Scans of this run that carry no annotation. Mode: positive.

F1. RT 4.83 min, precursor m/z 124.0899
>50%: 124.0869 | <15%: 83.0610, 84.0499, 107.0632, 108.0465

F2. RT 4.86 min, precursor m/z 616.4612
>50%: 245.9342, 247.9317, 540.0018, 558.0179, 616.4702 | 15-50%: 117.0886, 287.9460, 383.3311, 477.9929, 599.4299

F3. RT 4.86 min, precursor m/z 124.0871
>50%: 124.0865 | 15-50%: 123.0856 | <15%: 123.0539, 124.0369, 124.1373

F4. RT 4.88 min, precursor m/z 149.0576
>50%: 149.0597 | <15%: 98.9763, 105.0310

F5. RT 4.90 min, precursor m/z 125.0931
>50%: 84.9626 | 15-50%: 84.0397, 109.0627

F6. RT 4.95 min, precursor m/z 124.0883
>50%: 124.0865 | <15%: 83.0589, 90.9478

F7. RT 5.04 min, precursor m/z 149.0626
>50%: 149.0590 | 15-50%: 105.0334 | <15%: 78.0383, 106.0363, 108.9594, 122.0309, 127.0171, 130.0889

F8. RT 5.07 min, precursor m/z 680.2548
>50%: 337.1057, 365.1343 | 15-50%: 366.1426 | <15%: 249.8021, 338.1137, 382.9934, 413.0602, 538.5177, 603.2216, 619.8528

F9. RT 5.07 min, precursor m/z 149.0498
>50%: 105.0340 | 15-50%: 112.5250, 132.1005

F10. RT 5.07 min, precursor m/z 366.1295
>50%: 82.9455, 85.0271, 93.0686, 109.1037, 188.9164, 201.0814, 215.0266, 278.8942, 287.0499, 359.2519

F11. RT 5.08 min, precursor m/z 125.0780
>50%: 125.0748 | 15-50%: 84.9584 | <15%: 84.0473, 106.8717

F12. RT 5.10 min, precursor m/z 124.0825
>50%: 84.0438 | 15-50%: 84.9579

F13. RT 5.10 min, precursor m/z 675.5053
>50%: 337.1057, 365.1375 | 15-50%: 117.0920, 173.0184, 291.2185, 349.2585, 584.0533, 657.4791, 658.5022, 675.5082

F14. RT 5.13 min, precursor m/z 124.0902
>50%: 124.0875 | <15%: 82.0728, 84.0440, 112.9702

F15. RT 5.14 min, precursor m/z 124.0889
>50%: 124.0858 | <15%: 83.0589, 84.0448, 85.0277, 97.0759, 107.0596

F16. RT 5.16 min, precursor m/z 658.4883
>50%: 117.0906 | 15-50%: 97.0665, 175.1342, 233.1824, 251.1781 | <15%: 337.1041, 399.0703, 463.2391, 476.3816, 655.2844

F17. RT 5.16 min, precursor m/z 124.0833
>50%: 124.0864 | <15%: 83.0593, 96.0416

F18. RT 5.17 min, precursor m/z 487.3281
>50%: 487.3284 | <15%: 143.0008, 313.2776, 357.2760, 448.2296, 449.2490, 455.0210, 458.7730, 467.5361, 485.2675

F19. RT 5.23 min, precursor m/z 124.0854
>50%: 124.0864 | <15%: 83.0557, 83.0687, 112.0442

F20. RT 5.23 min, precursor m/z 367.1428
>50%: 365.1367 | 15-50%: 367.1400 | <15%: 119.0862, 147.0359, 157.0486, 226.9828, 233.1719, 262.1156, 321.1784, 357.2950

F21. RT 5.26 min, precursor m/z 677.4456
>50%: 365.1341 | 15-50%: 337.1070 | <15%: 148.0623, 163.0761, 286.2513, 310.9279, 365.2328, 366.1357, 400.6776, 439.7904

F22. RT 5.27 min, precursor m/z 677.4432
>50%: 365.1387, 677.4346 | 15-50%: 337.1090, 366.1414 | <15%: 157.8733, 271.7367, 331.2195, 520.5473, 539.2673, 674.3471

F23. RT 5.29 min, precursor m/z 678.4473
>50%: 365.1366 | 15-50%: 337.1020, 366.1416, 678.4405 | <15%: 161.0121, 366.4231, 367.1287, 538.5262, 538.5567, 611.1727

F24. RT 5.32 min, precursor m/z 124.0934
>50%: 85.0499, 99.9705

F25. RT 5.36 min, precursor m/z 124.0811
>50%: 82.0667, 94.0653, 114.9511

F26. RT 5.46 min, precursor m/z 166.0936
>50%: 124.0850 | 15-50%: 84.9618, 166.0959 | <15%: 121.0768, 125.9877, 139.0379, 141.0679, 149.0783, 155.0635, 162.0059

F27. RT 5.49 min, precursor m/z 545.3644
>50%: 545.3646 | <15%: 214.8907, 268.2544, 337.1075, 420.8809, 422.4344, 480.0092, 503.2064, 525.0007, 536.7562

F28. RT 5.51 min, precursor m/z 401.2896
>50%: 401.2905 | <15%: 133.0588, 133.9678, 267.0780, 320.9720, 358.7337, 385.3252, 399.0868, 399.2745, 399.3087

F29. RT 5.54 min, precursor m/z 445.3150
>50%: 445.3136 | <15%: 167.0267, 211.8857, 290.2084, 334.0970, 434.5153, 442.2265, 443.2304, 443.2593, 443.3033

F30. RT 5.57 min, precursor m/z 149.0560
>50%: 149.0593 | <15%: 77.0401, 105.0333, 133.0754

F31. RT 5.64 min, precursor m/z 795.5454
>50%: 795.5522 | <15%: 208.8989, 211.1253, 337.1230, 366.1444, 406.3026, 461.2269, 665.1001, 706.0026, 791.5482

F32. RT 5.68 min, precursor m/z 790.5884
>50%: 338.1053, 790.5838 | 15-50%: 117.0893, 172.0990, 177.1197, 299.8939, 357.2204, 364.7861, 487.7416, 774.5741

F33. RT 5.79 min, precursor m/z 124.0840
>50%: 124.0863 | <15%: 83.0577, 99.9477

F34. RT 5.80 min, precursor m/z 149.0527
>50%: 105.0315 | 15-50%: 86.0582

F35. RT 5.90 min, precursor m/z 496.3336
>50%: 184.0720, 496.3387 | 15-50%: 493.3177 | <15%: 125.0013, 137.1035, 185.0758, 311.2603, 314.2870, 330.1928, 452.8391

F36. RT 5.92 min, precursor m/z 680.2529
>50%: 337.1037, 365.1348 | 15-50%: 366.1397 | <15%: 149.0268, 327.9403, 337.0664, 428.1877, 538.5257, 539.5204, 677.4567

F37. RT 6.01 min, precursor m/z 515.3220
>50%: 515.3214 | <15%: 142.0291, 146.9822, 307.9933, 313.2813, 337.1231, 459.2423, 460.2508, 510.0113, 513.2955

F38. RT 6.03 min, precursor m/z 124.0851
>50%: 124.0867 | 15-50%: 123.0959 | <15%: 123.0598, 124.0384, 124.1159

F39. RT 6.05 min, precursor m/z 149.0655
>50%: 104.9490, 105.0346 | 15-50%: 88.9527, 104.0451, 106.0372

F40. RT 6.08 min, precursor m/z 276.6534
>50%: 149.0251 | <15%: 79.0557, 121.0284, 144.9659, 151.1089, 173.0262, 181.0248, 203.0229, 205.0855, 275.1292

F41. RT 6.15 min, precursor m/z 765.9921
>50%: 104.1074, 518.3224 | 15-50%: 184.0747, 459.2534, 762.9860, 763.4854, 763.9784 | <15%: 460.2580, 519.3235, 534.2878

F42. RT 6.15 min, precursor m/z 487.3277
>50%: 487.3239 | <15%: 140.0687, 277.1603, 331.1667, 377.2513, 386.1907, 425.2337, 432.5107, 437.7296, 448.2430

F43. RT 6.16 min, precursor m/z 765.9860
>50%: 104.1073, 518.3247 | 15-50%: 184.0750, 459.2526, 460.2544, 515.3118, 762.9855, 763.4747 | <15%: 314.2822, 519.3345

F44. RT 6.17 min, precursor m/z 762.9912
>50%: 104.1052, 459.2508, 518.3278, 762.9891 | 15-50%: 184.0748, 445.2390, 486.2769, 515.3183, 519.3268, 519.3478

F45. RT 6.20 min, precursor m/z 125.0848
>50%: 125.0872 | 15-50%: 84.0442, 116.9662 | <15%: 81.0327

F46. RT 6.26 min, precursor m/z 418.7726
>50%: 418.7702 | <15%: 244.0322, 267.1606, 277.1572, 286.1625, 295.1693, 296.0514, 303.1847, 321.1939, 340.8543

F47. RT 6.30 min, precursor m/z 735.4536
>50%: 735.4564 | 15-50%: 184.0739, 689.4391 | <15%: 104.1092, 124.9090, 134.0868, 177.1163, 433.2110, 473.1874, 732.5648

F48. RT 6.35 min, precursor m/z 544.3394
>50%: 485.2639, 544.3430 | 15-50%: 104.1057, 184.0750, 486.2692 | <15%: 95.0871, 323.2504, 437.7473, 483.2960, 486.0266

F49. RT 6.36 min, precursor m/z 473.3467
>50%: 473.3438 | <15%: 85.0273, 161.1341, 326.1635, 415.2445, 421.0024, 423.9656, 449.5332, 471.1444, 471.2789

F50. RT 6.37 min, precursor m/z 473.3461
>50%: 473.3463 | <15%: 120.9647, 132.9856, 175.1355, 179.1144, 233.1750, 265.1195, 278.9856, 433.2238, 451.5231

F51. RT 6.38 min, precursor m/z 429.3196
>50%: 429.3222 | 15-50%: 426.3672 | <15%: 85.0281, 86.1012, 303.1885, 311.2988, 347.9655, 380.0802, 387.2834, 427.3042

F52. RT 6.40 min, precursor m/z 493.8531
>50%: 184.0737 | 15-50%: 104.1075 | <15%: 86.0956, 124.9988, 184.0351, 185.0767, 199.0353, 258.1099, 313.2896, 478.3290

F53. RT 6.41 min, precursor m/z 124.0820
>50%: 97.0642, 99.0195, 116.9720, 117.0275

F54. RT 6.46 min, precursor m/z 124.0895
>50%: 124.0870 | <15%: 83.0620, 84.0557, 84.9625, 107.0582

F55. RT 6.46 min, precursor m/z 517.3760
>50%: 104.1055, 184.0746, 459.2466, 517.3770 | 15-50%: 151.1494, 312.3465, 313.2751, 314.2892, 425.2041, 463.3495

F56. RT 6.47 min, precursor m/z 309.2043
>50%: 309.2038 | <15%: 121.0205, 123.0674, 159.0338, 183.9915, 198.9575, 254.1360, 268.1478, 281.2544, 286.1663

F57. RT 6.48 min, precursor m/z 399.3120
>50%: 399.3088 | 15-50%: 85.0282 | <15%: 144.0991, 276.0485, 338.1103, 341.2526, 341.2823, 343.1891, 343.2256, 397.1667

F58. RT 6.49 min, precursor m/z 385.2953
>50%: 385.2930 | <15%: 142.9510, 146.0873, 158.0960, 181.1606, 203.1238, 295.9240, 296.2953, 341.2133, 366.6922

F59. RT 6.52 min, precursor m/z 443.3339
>50%: 443.3325 | <15%: 112.1191, 147.1204, 161.0941, 299.2945, 325.2666, 331.2210, 341.0858, 396.3149, 398.2764

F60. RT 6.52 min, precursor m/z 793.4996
>50%: 793.4919 | <15%: 99.9910, 184.0721, 237.1302, 548.3102, 689.4512, 701.4962, 732.6921, 747.4969, 751.0359

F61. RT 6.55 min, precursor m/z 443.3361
>50%: 443.3380 | <15%: 129.1396, 220.9317, 226.1820, 226.8510, 287.7629, 302.1254, 367.2870, 424.7401, 441.3406

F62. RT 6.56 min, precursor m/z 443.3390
>50%: 443.3369 | <15%: 80.9495, 103.0520, 145.0178, 175.1295, 195.9781, 304.3787, 404.1054, 406.1207, 415.8861

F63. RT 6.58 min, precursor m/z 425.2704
>50%: 425.2692 | <15%: 85.0301, 152.9888, 154.9993, 180.9870, 298.9682, 355.9239, 365.9528, 367.2792, 382.0036

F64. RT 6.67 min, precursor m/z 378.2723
>50%: 378.2708 | <15%: 121.0969, 133.0840, 134.1084, 223.1389, 238.1248, 266.9323, 337.2078, 343.2306, 376.3205

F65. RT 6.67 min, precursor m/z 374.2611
>50%: 99.0226, 149.0116, 263.2353, 264.2446, 337.2150, 374.2610 | 15-50%: 95.0835, 131.9364, 235.9638, 326.1645

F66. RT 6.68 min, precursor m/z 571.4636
>50%: 313.2756 | 15-50%: 177.1114, 371.2307, 571.4679 | <15%: 87.0429, 133.0605, 252.0756, 314.2755, 445.2670, 511.2746

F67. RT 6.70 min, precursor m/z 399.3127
>50%: 399.3114 | <15%: 80.8906, 85.0280, 86.0261, 124.0832, 160.9982, 176.8945, 286.8426, 287.1209, 368.0898

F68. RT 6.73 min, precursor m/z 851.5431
>50%: 851.5364 | <15%: 87.0437, 137.0197, 211.0931, 291.8042, 526.2908, 539.8169, 805.5503, 847.5942, 848.6169

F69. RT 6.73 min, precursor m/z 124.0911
>50%: 83.0635 | 15-50%: 84.0424

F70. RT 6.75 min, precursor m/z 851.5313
>50%: 851.5295 | 15-50%: 805.5342, 847.5908 | <15%: 268.9757, 270.3214, 311.2612, 346.1525, 591.3357, 708.0219, 848.5894

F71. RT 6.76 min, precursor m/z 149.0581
>50%: 149.0593 | 15-50%: 105.0328 | <15%: 121.0767

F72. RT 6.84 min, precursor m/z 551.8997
>50%: 117.0896 | 15-50%: 86.0951, 87.0429, 155.0110, 184.0745, 185.0783, 548.5129, 549.3788, 550.3496, 551.9038

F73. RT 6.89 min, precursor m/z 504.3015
>50%: 504.3083 | 15-50%: 341.3059, 461.2660, 462.2629 | <15%: 195.0024, 213.0699, 313.2820, 381.2994, 443.2592, 463.2682

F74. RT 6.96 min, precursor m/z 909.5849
>50%: 909.5866 | <15%: 87.0452, 238.1582, 532.3445, 822.3065, 850.3160, 865.6062, 905.6389, 906.6407, 907.6371

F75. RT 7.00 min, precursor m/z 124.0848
>50%: 124.0868 | <15%: 99.9477, 102.9632

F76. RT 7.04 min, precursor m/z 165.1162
>50%: 124.0885 | 15-50%: 125.0833, 165.1171 | <15%: 81.0443, 84.9534, 107.0090, 107.0766, 108.0602, 125.9857, 148.0872

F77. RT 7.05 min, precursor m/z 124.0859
>50%: 124.0870 | <15%: 84.0452

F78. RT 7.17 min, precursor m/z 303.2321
>50%: 303.2327 | <15%: 97.0923, 127.0735, 142.9478, 149.1011, 154.9413, 166.0991, 259.2473, 275.1248, 291.1762

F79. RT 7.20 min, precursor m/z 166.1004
>50%: 124.0870, 166.1010 | 15-50%: 125.0849 | <15%: 107.0627, 125.0586, 138.0551, 148.0827, 162.0067

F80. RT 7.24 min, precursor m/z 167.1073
>50%: 124.0880 | 15-50%: 83.0623, 84.9607, 167.1040 | <15%: 123.9262, 125.0881, 149.0739

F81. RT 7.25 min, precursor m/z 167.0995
>50%: 124.0887 | <15%: 80.9469, 82.0264, 83.0308, 85.0284, 125.0713, 125.9885, 144.0002, 149.0726, 151.0934

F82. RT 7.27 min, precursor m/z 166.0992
>50%: 124.0874, 166.0998 | <15%: 83.0632, 84.9594, 85.0390, 125.0727, 142.9784, 148.0880, 150.0752

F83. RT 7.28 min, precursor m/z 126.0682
>50%: 126.0678 | <15%: 84.9624, 85.0406

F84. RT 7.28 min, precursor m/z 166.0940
>50%: 124.0893 | <15%: 81.0412, 84.9601, 109.0000, 125.0689, 125.0878, 132.0676, 137.1079

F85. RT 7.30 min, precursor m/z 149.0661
>50%: 105.0312 | 15-50%: 90.9730, 91.0539, 109.0570, 147.0802

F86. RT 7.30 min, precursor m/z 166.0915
>50%: 124.0878 | 15-50%: 83.0627, 125.0921 | <15%: 80.9494, 84.0457, 125.0751, 133.0210, 138.1048, 148.0823

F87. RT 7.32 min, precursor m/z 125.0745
>50%: 83.0612, 84.0565, 84.9605, 85.0407, 116.9611 | 15-50%: 109.0394

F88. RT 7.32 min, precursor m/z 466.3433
>50%: 294.3163 | 15-50%: 101.0711, 293.2834, 295.2766, 295.3241, 312.3328, 313.3309, 338.2769, 347.2251, 464.3061

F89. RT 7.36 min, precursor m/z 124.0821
>50%: 83.0603, 107.0615, 109.0502

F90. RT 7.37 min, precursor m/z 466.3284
>50%: 155.0132, 294.3181, 295.3254, 312.3258 | 15-50%: 292.3213, 296.3271, 313.2886, 395.2032, 448.3291, 463.3140

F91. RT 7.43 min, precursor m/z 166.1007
>50%: 124.0885, 166.0993 | <15%: 83.0621, 84.0463, 125.0713, 125.0866, 126.1540, 138.0905, 148.0842, 164.1274

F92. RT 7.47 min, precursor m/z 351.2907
>50%: 351.2952 | <15%: 133.0864, 147.0174, 182.1250, 225.1105, 313.2072, 331.3029, 333.1656, 349.1576, 349.1843

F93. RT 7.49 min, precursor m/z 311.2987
>50%: 270.2838 | <15%: 95.0464, 95.0845, 247.2424, 265.2535, 266.2563, 270.2331, 271.2322, 271.2830, 272.2975

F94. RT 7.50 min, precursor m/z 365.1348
>50%: 365.1391 | <15%: 184.0739, 226.0370, 226.9538, 247.0197, 261.1476, 363.1379, 363.1769, 363.2586, 363.2862

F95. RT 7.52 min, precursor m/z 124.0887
>50%: 124.0878 | <15%: 83.0583, 84.0443, 107.0646

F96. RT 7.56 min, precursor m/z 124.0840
>50%: 83.0621 | 15-50%: 82.0653, 109.9678, 115.9654

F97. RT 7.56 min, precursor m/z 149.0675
>50%: 77.0380, 108.0825

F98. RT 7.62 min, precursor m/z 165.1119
>50%: 124.0896 | 15-50%: 125.0868, 148.0882, 165.1118 | <15%: 82.0694, 84.9591, 119.9767, 120.0089, 125.0667, 147.0957

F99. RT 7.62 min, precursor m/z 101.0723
>50%: 101.0726 | 15-50%: 83.0872 | <15%: 90.9414

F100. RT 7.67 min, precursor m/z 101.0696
>50%: 101.0723 | <15%: 83.0480, 89.0022

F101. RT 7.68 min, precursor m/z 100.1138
>50%: 100.1126 | 15-50%: 83.0878, 97.0123, 98.0057

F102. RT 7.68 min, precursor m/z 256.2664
>50%: 256.2676 | <15%: 84.0790, 97.0976, 137.0991, 163.1475, 190.0253, 202.0989, 238.0652

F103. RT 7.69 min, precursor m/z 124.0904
>50%: 124.0880 | <15%: 97.0730, 102.9606, 115.9681

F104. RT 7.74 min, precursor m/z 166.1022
>50%: 124.0883, 166.1012 | 15-50%: 125.0865 | <15%: 80.9475, 82.9206, 84.0414, 124.0651, 148.0902, 150.0753, 151.0094

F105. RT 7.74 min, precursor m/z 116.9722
>50%: 116.9730 | 15-50%: 74.9347

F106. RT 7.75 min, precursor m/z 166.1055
>50%: 124.0876 | 15-50%: 125.0733 | <15%: 81.0433, 84.0454, 85.0395, 86.0632, 134.0872, 147.0839, 148.0863, 149.0704

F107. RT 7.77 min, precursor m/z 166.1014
>50%: 124.0879, 166.0989 | <15%: 84.0419, 123.0779, 125.0699, 125.0873, 147.0527, 147.9741, 149.0981, 150.0784

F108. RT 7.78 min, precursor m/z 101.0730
>50%: 101.0709 | <15%: 83.0845, 91.0071, 98.0347, 98.1184

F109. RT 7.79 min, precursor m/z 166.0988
>50%: 124.0884, 166.1005 | <15%: 80.9497, 83.0585, 84.0458, 105.1105, 107.0595, 122.0695, 125.0895, 137.9671

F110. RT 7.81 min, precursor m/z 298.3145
>50%: 298.3132 | <15%: 85.1002, 102.0929, 123.1163, 189.1122, 193.0700, 256.2674, 257.2549, 258.2552, 283.1792

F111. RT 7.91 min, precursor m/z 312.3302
>50%: 312.3292 | <15%: 88.0757, 95.0498, 110.1083, 149.0605, 168.0385, 265.2467, 269.0980, 270.2856, 294.1919

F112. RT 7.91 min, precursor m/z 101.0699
>50%: 101.0711 | <15%: 84.0889

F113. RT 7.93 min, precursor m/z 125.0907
>50%: 83.0635, 84.0445, 115.9716, 117.9357

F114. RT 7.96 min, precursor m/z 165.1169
>50%: 124.0878 | 15-50%: 165.1137 | <15%: 125.0780, 148.0884, 150.0654

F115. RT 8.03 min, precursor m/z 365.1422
>50%: 365.1397 | <15%: 97.0641, 123.0470, 158.9801, 168.0407, 173.1069, 207.0980, 294.0851, 332.2812, 363.1586

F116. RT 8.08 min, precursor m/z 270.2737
>50%: 85.1052, 212.0450, 230.1439, 233.1651, 244.1164 | 15-50%: 97.1046, 125.0561, 135.0027, 189.0644, 217.1276

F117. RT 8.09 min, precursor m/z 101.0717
>50%: 101.0721 | <15%: 98.0079

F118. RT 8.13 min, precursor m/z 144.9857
>50%: 121.9667 | 15-50%: 131.9621, 144.9850 | <15%: 85.0124, 85.0393, 103.0533, 104.0466, 117.9825, 121.9396, 122.9706

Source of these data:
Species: Homo sapiens
Instrument: impact
Study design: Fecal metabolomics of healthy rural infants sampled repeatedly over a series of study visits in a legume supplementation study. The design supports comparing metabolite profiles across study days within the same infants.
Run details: method: C18 reverse phase, ESI positive, Maxis Impact HD; material: feces; clinical group: healthy; extract: ethanol-water (9:1); time: day 12
Data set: Malawi Legume Study
Tags: Stool, metabolomics
Accession: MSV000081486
